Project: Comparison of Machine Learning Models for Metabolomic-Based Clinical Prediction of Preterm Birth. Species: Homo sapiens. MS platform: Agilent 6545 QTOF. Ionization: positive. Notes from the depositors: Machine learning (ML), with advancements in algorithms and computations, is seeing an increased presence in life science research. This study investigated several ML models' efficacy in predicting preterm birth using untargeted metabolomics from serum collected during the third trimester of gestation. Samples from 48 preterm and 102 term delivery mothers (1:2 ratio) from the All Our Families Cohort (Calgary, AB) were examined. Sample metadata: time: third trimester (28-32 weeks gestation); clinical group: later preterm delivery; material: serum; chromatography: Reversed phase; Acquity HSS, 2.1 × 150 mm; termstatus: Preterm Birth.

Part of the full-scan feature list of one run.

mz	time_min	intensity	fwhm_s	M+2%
194.118	8.87	4.1e3	5	-
289.138	8.93	4.1e3	2	-
425.214	8.96	3.3e4	3	2
415.211	8.99	2.1e4	3	2
432.237	8.99	1.5e4	3	3
460.269	8.99	9.8e3	4	-
437.194	8.99	2.9e5	4	2
453.166	8.99	8.5e3	3	8
468.307	9.02	6.6e3	4	-
563.375	9.03	3.5e3	10	-
270.149	9.07	2.8e4	3	1
236.165	9.08	9.5e4	6	-
519.349	9.10	4.7e3	10	-
517.172	9.19	4.4e4	2	2
475.323	9.19	4.2e3	9	-
425.214	9.19	4.1e3	4	-
961.444	9.21	1.1e4	2	8
467.262	9.22	1.4e6	3	4
445.280	9.22	1.3e5	3	2
462.306	9.22	7.2e4	3	2
933.516	9.22	6.6e4	2	8
427.269	9.22	5.2e4	3	2
489.243	9.22	3.4e4	3	2
242.117	9.22	2.6e4	4	-
483.228	9.22	1.7e4	3	4
911.532	9.22	1.3e4	2	8
257.175	9.22	9.1e3	3	-
490.336	9.22	6.3e3	3	-
498.191	9.22	4.5e3	4	-
501.198	9.22	4.4e3	3	34
927.497	9.22	3.8e3	2	10
464.253	9.22	3.6e3	3	-
511.287	9.24	1.4e4	3	-
437.193	9.24	1.2e4	3	2
397.255	9.25	6.8e3	3	6
439.230	9.25	2.6e4	3	2
249.183	9.28	7.8e4	4	1
227.201	9.28	3.9e3	4	-
335.183	9.30	6.4e4	3	1
325.198	9.30	4.8e3	3	-
